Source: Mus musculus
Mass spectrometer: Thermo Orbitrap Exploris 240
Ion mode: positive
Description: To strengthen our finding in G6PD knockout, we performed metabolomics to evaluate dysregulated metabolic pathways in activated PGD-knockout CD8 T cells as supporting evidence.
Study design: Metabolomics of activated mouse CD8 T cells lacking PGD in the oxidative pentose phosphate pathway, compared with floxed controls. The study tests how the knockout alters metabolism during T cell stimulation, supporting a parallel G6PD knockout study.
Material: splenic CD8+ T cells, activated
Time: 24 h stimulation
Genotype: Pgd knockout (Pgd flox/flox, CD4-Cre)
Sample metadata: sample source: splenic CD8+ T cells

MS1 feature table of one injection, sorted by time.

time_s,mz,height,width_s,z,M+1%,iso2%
193,223.144,1.1e5,8,-,-,-
193,127.123,6.8e4,5,-,-,-
193,225.159,4.5e4,6,-,-,-
193,328.212,4.2e4,7,-,-,-
193,251.222,4.0e4,4,-,-,-
193,226.191,3.1e4,4,-,-,-
194,239.140,2.0e5,8,-,-,-
196,729.591,3.1e4,5,-,-,-
197,124.058,1.9e5,5,-,-,-
197,358.244,3.9e4,16,-,-,-
197,180.098,3.7e4,4,-,-,-
197,165.075,3.5e4,12,-,-,-
197,243.087,3.5e4,4,-,-,-
197,314.217,3.5e4,14,-,-,-
198,353.117,6.1e5,19,-,-,-
198,564.359,7.7e4,48,1,28,-
198,375.098,5.4e4,9,-,-,-
198,402.270,3.3e4,15,-,-,-
199,344.207,1.2e5,21,1,19,-
199,608.385,4.9e4,42,-,-,-
200,140.107,2.2e5,17,-,-,-
200,223.191,1.6e5,7,-,-,-
200,148.133,9.8e4,5,-,-,-
200,298.186,6.2e4,22,-,-,-
200,268.211,3.7e4,15,-,-,-
201,201.160,6.0e5,10,-,-,-
201,159.149,6.0e5,9,1,6,-
201,156.149,4.7e5,9,1,4,-
201,328.233,4.2e5,19,1,11,-
201,141.138,4.1e5,8,-,-,-
201,125.107,3.1e5,8,-,-,-
201,158.117,3.1e5,9,-,-,-
201,212.212,2.6e5,7,1,10,-
201,143.154,2.0e5,7,-,-,-
201,196.180,1.7e5,8,-,-,-
201,127.123,1.6e5,9,-,-,-
201,183.162,1.5e5,4,-,-,-
201,372.259,1.3e5,19,1,19,-
201,238.227,1.2e5,8,-,-,-
201,289.168,1.1e5,4,-,-,-
201,251.223,1.1e5,5,-,-,-
201,291.165,1.1e5,3,-,-,-
201,153.138,1.1e5,8,-,-,-
201,160.133,1.1e5,15,-,-,-
201,144.138,9.5e4,8,-,-,-
201,285.210,9.1e4,22,-,-,-
201,154.134,8.0e4,7,-,-,-
201,202.143,7.8e4,8,-,-,-
201,143.118,7.6e4,9,-,-,-
201,229.191,7.3e4,7,-,-,-
201,165.138,7.1e4,5,-,-,-
201,208.180,6.9e4,5,-,-,-
201,187.180,6.8e4,7,-,-,-
201,226.191,6.7e4,7,-,-,-
201,228.207,6.7e4,5,-,-,-
201,416.285,5.5e4,17,-,-,-
201,181.169,4.9e4,7,-,-,-
201,400.121,4.8e4,7,-,-,-
201,158.130,4.5e4,9,-,-,-
201,254.222,4.3e4,5,-,-,-
201,460.311,4.2e4,27,-,-,-
201,199.144,4.2e4,5,-,-,-
201,186.196,4.1e4,7,-,-,-
201,140.120,4.1e4,5,-,-,-
201,268.090,4.1e4,5,-,-,-
201,342.212,3.9e4,17,-,-,-
201,266.092,3.9e4,5,-,-,-
201,224.175,3.6e4,7,-,-,-
201,211.180,3.5e4,5,-,-,-
201,171.049,3.3e4,7,-,-,-
201,155.118,3.2e4,8,-,-,-
201,198.159,3.0e4,7,-,-,-
203,200.230,3.5e4,19,-,-,-
209,372.293,6.7e4,22,1,23,-
213,670.273,3.2e4,20,-,-,-
214,344.261,1.2e5,23,1,18,-
214,520.332,1.2e5,48,-,-,-
214,477.309,4.0e4,41,-,-,-
218,309.115,4.3e4,21,-,-,-
218,195.117,4.1e4,38,-,-,-
219,377.045,8.4e4,29,-,-,-
219,399.027,3.8e4,27,-,-,-
220,138.066,4.5e4,27,-,-,-
222,476.306,2.0e5,50,-,-,-
223,132.102,6.3e5,74,-,-,-
223,432.280,3.3e5,43,1,18,-
223,331.109,2.1e5,16,1,14,-
223,189.057,1.1e5,13,-,-,-
223,347.082,4.2e4,15,-,-,-
223,309.116,4.1e4,24,-,-,-
224,176.074,4.2e5,9,-,-,-
224,191.081,3.2e5,15,1,7,-
224,163.133,3.1e5,30,1,6,-
224,194.081,2.5e5,10,-,-,-
224,713.067,1.9e5,14,-,-,-
224,711.070,1.6e5,14,-,-,-
224,715.064,1.5e5,14,-,-,-
224,217.104,1.2e5,10,-,-,-
224,717.061,9.2e4,14,-,-,-
224,298.097,8.0e4,24,-,-,-
224,168.123,7.6e4,14,-,-,-
224,157.083,6.8e4,20,-,-,-
224,305.157,5.7e4,18,-,-,-
224,152.099,4.6e4,16,-,-,-
224,174.078,4.3e4,16,-,-,-
224,239.157,3.9e4,24,-,-,-
224,716.025,3.6e4,13,-,-,-
224,719.058,3.5e4,14,-,-,-
224,718.022,3.4e4,7,-,-,-
224,720.019,3.2e4,13,-,-,-
225,388.254,6.0e5,54,1,16,-
225,133.086,3.1e5,30,-,-,-
225,261.130,8.9e4,14,-,-,-
225,162.058,5.1e4,7,-,-,-
225,354.184,3.0e4,11,-,-,-
229,382.215,5.5e4,6,-,-,-
230,285.210,1.4e5,11,-,-,-
232,741.098,6.9e4,11,-,-,-
232,739.101,5.3e4,11,-,-,-
232,743.095,5.1e4,13,-,-,-
232,522.121,3.4e4,20,-,-,-
232,745.092,3.2e4,11,-,-,-
232,769.129,3.0e4,6,-,-,-
236,167.154,5.9e5,10,-,-,-
236,184.181,5.3e5,12,-,-,-
236,123.092,5.3e5,5,-,-,-
236,146.980,4.5e5,33,-,-,-
236,141.139,4.3e5,10,-,-,-
236,159.149,4.1e5,14,-,-,-
236,357.088,3.2e5,4,-,-,-
236,158.117,2.9e5,12,-,-,-
236,459.090,2.6e5,4,1,25,-
236,233.915,2.1e5,7,-,-,-
236,125.107,2.1e5,11,-,-,-
236,235.913,2.0e5,7,-,-,-
236,127.123,1.3e5,11,-,-,-
236,291.116,1.1e5,15,-,-,-
237,237.196,6.6e5,5,1,12,-
237,328.233,6.3e5,12,1,15,-
237,393.159,6.1e5,4,-,-,-
237,408.195,5.1e5,3,-,-,-
237,192.175,4.3e5,23,-,-,-
237,367.132,4.3e5,4,-,-,-
237,154.123,3.5e5,4,-,-,-
237,196.154,3.0e5,12,-,-,-
237,201.160,3.0e5,12,-,-,-
237,400.215,2.9e5,5,-,-,-
237,161.046,2.8e5,4,-,-,-
237,289.100,2.6e5,4,-,-,-
237,186.168,2.5e5,10,-,-,-
237,500.304,2.2e5,5,-,-,-
237,372.259,2.1e5,11,-,-,-
237,255.159,1.9e5,5,-,-,-
237,212.212,1.8e5,10,-,-,-
237,416.228,1.8e5,3,-,-,-
237,137.115,1.8e5,8,-,-,-
237,196.180,1.7e5,10,-,-,-
237,434.211,1.7e5,3,-,-,-
237,288.253,1.5e5,38,-,-,-
237,142.122,1.5e5,5,-,-,-
237,162.038,1.5e5,6,-,-,-
237,436.342,1.3e5,3,-,-,-
237,484.190,1.3e5,4,-,-,-
237,212.128,1.2e5,4,-,-,-
237,173.071,1.2e5,10,-,-,-
237,382.295,1.2e5,3,-,-,-
237,223.191,1.2e5,10,-,-,-
237,316.284,1.1e5,28,-,-,-
237,172.097,9.3e4,10,-,-,-
237,148.039,8.5e4,30,-,-,-
237,328.157,8.4e4,3,-,-,-
237,482.405,6.9e4,37,-,-,-
237,438.379,6.3e4,32,-,-,-
237,123.964,5.8e4,10,-,-,-
238,204.105,3.4e5,5,-,-,-
238,272.186,3.1e5,5,-,-,-
238,171.138,3.0e5,4,-,-,-
238,298.186,2.6e5,8,-,-,-
238,198.149,2.5e5,5,-,-,-
238,254.160,2.1e5,5,-,-,-
238,198.076,2.0e5,3,-,-,-
238,307.111,1.7e5,5,-,-,-
238,338.163,1.6e5,3,-,-,-
238,160.133,1.6e5,4,-,-,-
238,225.034,1.5e5,5,-,-,-
238,669.205,1.4e5,5,-,-,-
238,227.661,1.4e5,4,-,-,-
238,229.191,1.3e5,3,-,-,-
238,214.144,1.2e5,5,-,-,-
238,416.285,1.1e5,5,-,-,-
238,158.060,1.1e5,6,-,-,-
238,174.055,1.0e5,6,-,-,-
238,210.058,1.0e5,4,-,-,-
238,174.058,9.3e4,4,-,-,-
238,536.165,9.0e4,210,-,-,-
238,297.243,8.8e4,4,-,-,-
238,128.107,8.6e4,7,-,-,-
238,186.149,7.9e4,6,-,-,-
238,177.074,7.7e4,4,-,-,-
238,169.133,7.6e4,6,-,-,-
238,304.176,5.7e4,41,-,-,-
238,196.133,5.7e4,5,-,-,-
238,344.316,5.1e4,30,-,-,-
238,243.088,6.6e5,4,-,-,-
238,856.586,5.7e5,5,1,51,-
238,272.113,4.3e5,4,-,-,-
238,830.570,4.3e5,4,1,49,-
238,776.560,4.2e5,5,1,48,-
238,327.337,4.1e5,4,-,-,-
238,140.107,3.9e5,5,-,-,-
238,884.618,3.7e5,5,1,60,-
238,820.622,3.1e5,4,1,51,-
238,774.545,3.0e5,4,1,47,-
238,818.607,3.0e5,4,1,56,-
238,778.576,2.9e5,5,1,53,-
238,155.154,2.8e5,5,-,-,-
238,882.602,2.4e5,4,1,51,-
238,171.113,2.3e5,4,-,-,-
238,202.089,2.1e5,5,-,-,-
238,716.524,1.9e5,6,1,44,-
238,159.047,1.8e5,5,-,-,-
238,854.569,1.8e5,4,-,-,-
238,910.633,1.7e5,4,-,-,-
238,790.574,1.7e5,4,-,-,-
238,912.648,1.6e5,4,-,-,-
238,172.133,1.6e5,5,-,-,-
238,738.508,1.5e5,5,-,-,-
238,165.021,1.5e5,4,-,-,-
238,170.117,1.4e5,5,-,-,-
238,818.570,1.3e5,5,-,-,-
238,224.095,1.3e5,6,-,-,-
238,358.207,1.1e5,4,-,-,-
238,762.508,1.1e5,5,-,-,-
238,460.312,9.8e4,5,-,-,-
238,191.073,9.7e4,5,-,-,-
238,251.185,9.3e4,6,-,-,-
238,738.544,8.8e4,5,-,-,-
238,313.096,8.4e4,3,-,-,-
238,788.523,7.9e4,4,-,-,-
238,260.071,7.2e4,7,-,-,-
238,124.075,6.9e4,5,-,-,-
238,275.095,6.2e4,5,-,-,-
238,125.071,6.1e4,5,-,-,-
238,207.159,5.0e4,194,-,-,-
239,864.649,6.1e5,6,1,62,26
239,766.574,6.0e5,4,1,46,-
239,792.591,5.9e5,5,1,50,-
239,256.175,5.8e5,9,-,-,-
239,822.602,5.2e5,6,1,49,-
239,804.555,3.3e5,7,1,53,-
239,824.617,3.1e5,5,1,57,-
239,820.586,2.9e5,4,1,48,-
239,778.540,2.9e5,4,1,46,-
239,742.540,2.7e5,6,1,49,-
239,822.637,1.9e5,5,1,66,-
239,227.658,1.7e5,8,-,-,-
239,286.310,1.4e5,4,-,-,-
239,824.653,1.3e5,9,1,54,-
239,811.554,1.1e5,4,-,-,-
239,237.135,1.1e5,4,-,-,-
239,200.231,1.0e5,31,-,-,-
239,504.338,9.8e4,4,-,-,-
239,916.676,9.1e4,4,-,-,-
239,850.634,9.0e4,4,-,-,-
239,848.616,8.4e4,4,-,-,-
239,204.113,6.0e4,4,-,-,-
240,744.556,5.3e5,8,1,50,-
240,340.047,4.3e5,6,-,-,-
240,299.149,2.8e5,6,-,-,-
240,336.053,2.6e5,5,-,-,-
240,165.076,1.6e5,5,-,-,-
240,283.050,1.3e5,6,-,-,-
240,287.044,1.2e5,6,-,-,-
240,446.054,1.1e5,4,-,-,-
240,772.621,1.1e5,12,1,39,-
240,444.057,8.9e4,5,-,-,-
240,402.233,7.9e4,5,-,-,-
240,393.051,6.8e4,4,-,-,-
240,391.053,6.2e4,7,-,-,-
241,718.540,5.7e5,9,1,47,-
241,338.050,5.3e5,6,-,-,-
241,744.591,4.4e5,8,1,49,-
241,181.037,2.0e5,6,-,-,-
241,285.047,1.8e5,6,-,-,-
241,342.044,1.7e5,6,-,-,-
241,810.551,1.1e5,7,-,-,-
241,316.175,9.7e4,4,-,-,-
241,728.523,7.7e4,10,-,-,-
241,548.365,6.4e4,5,-,-,-
241,190.148,4.4e4,6,-,-,-
241,446.260,4.1e4,6,-,-,-
243,774.602,5.9e5,12,1,42,13
243,718.575,3.1e5,9,1,41,-
243,146.060,1.1e5,5,-,-,-
243,216.232,6.9e4,6,-,-,-
243,175.123,5.8e4,64,-,-,-
243,154.086,3.8e4,5,-,-,-
244,297.101,1.1e5,9,-,-,-
244,135.101,7.9e4,51,-,-,-
244,200.229,5.8e4,11,-,-,-
244,692.559,5.1e4,13,-,-,-
244,818.638,3.5e4,10,-,-,-
245,200.231,1.5e5,15,-,-,-
245,201.235,6.1e4,41,-,-,-
245,610.184,5.6e4,233,-,-,-
245,147.091,4.2e4,197,-,-,-
245,356.279,3.2e4,44,-,-,-
245,233.915,3.1e4,9,-,-,-
246,692.523,1.6e5,9,1,42,14
246,447.176,7.0e4,6,-,-,-
246,369.176,4.6e4,7,-,-,-
246,592.390,3.4e4,5,-,-,-
246,228.195,3.1e4,47,-,-,-
246,243.134,3.1e4,43,-,-,-
246,212.128,3.1e4,31,-,-,-
246,123.964,3.1e4,69,-,-,-
247,124.052,1.3e5,7,-,-,-
247,347.083,1.1e5,9,-,-,-
247,354.185,8.7e4,8,-,-,-
247,618.250,5.8e4,7,-,-,-
247,760.525,5.6e4,6,-,-,-
247,639.229,3.5e4,4,-,-,-
247,816.646,3.4e4,14,-,-,-
247,310.142,3.4e4,10,-,-,-
247,887.564,3.2e4,15,-,-,-
248,408.231,1.0e5,8,-,-,-
248,435.444,7.4e4,56,-,-,-
248,353.091,4.5e4,7,-,-,-
248,382.216,4.1e4,7,-,-,-
249,836.544,5.6e5,15,1,52,-
249,902.576,5.4e5,12,1,48,-
249,678.507,3.2e5,8,1,39,17
249,123.058,1.8e5,5,-,-,-
249,813.548,1.7e5,15,-,-,-
249,840.576,1.6e5,18,1,52,-
249,876.560,1.2e5,11,1,56,-
249,928.591,8.7e4,11,1,55,-
249,808.513,8.4e4,18,1,54,-
249,930.606,7.9e4,12,1,52,-
249,834.528,7.2e4,17,1,44,-
249,123.059,6.9e4,6,-,-,-
249,909.547,6.8e4,10,1,60,-
249,664.529,4.1e4,8,-,-,-
249,762.531,3.8e4,15,-,-,-
249,123.060,3.6e4,4,-,-,-
250,838.560,3.0e5,17,1,51,-
250,200.242,2.9e5,10,-,-,-
250,327.149,1.2e5,12,-,-,-
250,200.245,9.4e4,33,-,-,-
250,244.191,9.2e4,11,-,-,-
250,226.180,7.2e4,12,-,-,-
250,378.194,4.0e4,17,-,-,-
250,907.531,3.7e4,15,-,-,-
250,858.526,3.5e4,17,1,60,-
251,281.096,6.5e5,12,1,13,-
251,162.058,3.1e5,18,-,-,-
251,537.165,3.2e4,177,-,-,-
252,812.544,3.1e5,17,-,-,-
252,720.589,1.1e5,15,1,43,-
252,195.126,1.0e5,6,-,-,-
252,784.514,5.6e4,18,1,50,-
252,811.534,4.6e4,22,-,-,-
252,145.032,4.2e4,24,-,-,-
252,195.130,3.9e4,20,-,-,-
252,131.118,3.2e4,17,-,-,-
253,814.560,1.0e5,17,1,48,-
253,788.545,5.2e4,15,-,-,-
253,776.580,4.6e4,5,-,-,-
253,790.560,4.5e4,16,1,52,-
254,200.231,2.3e5,14,-,-,-
254,212.149,1.5e5,25,-,-,-
254,180.065,8.5e4,13,-,-,-
254,555.056,7.8e4,9,-,-,-
254,750.565,5.7e4,6,-,-,-
254,556.054,5.6e4,9,-,-,-
254,550.063,4.8e4,20,-,-,-
254,141.067,3.5e4,35,-,-,-
254,289.041,3.4e4,9,-,-,-
254,290.002,3.4e4,31,-,-,-
255,718.022,1.8e5,68,-,-,-
255,130.086,1.8e5,11,-,-,-
255,336.053,1.7e5,18,-,-,-
255,552.060,1.5e5,20,-,-,-
255,716.025,1.4e5,68,-,-,-
255,528.180,1.4e5,16,1,29,-
255,177.112,1.3e5,25,-,-,-
255,554.057,1.3e5,17,-,-,-
255,342.044,1.3e5,11,-,-,-
255,551.061,1.0e5,19,-,-,-
255,701.560,9.5e4,14,1,46,-
255,444.056,5.3e4,8,-,-,-
255,152.128,4.3e4,42,-,-,-
255,448.051,3.5e4,13,-,-,-
255,230.046,3.3e4,25,-,-,-
255,450.321,3.3e4,7,-,-,-
257,133.086,3.7e5,25,-,-,-
257,333.334,2.0e5,45,1,11,-
257,553.058,1.5e5,20,-,-,-
257,201.236,7.8e4,25,-,-,-
257,345.003,6.1e4,24,-,-,-
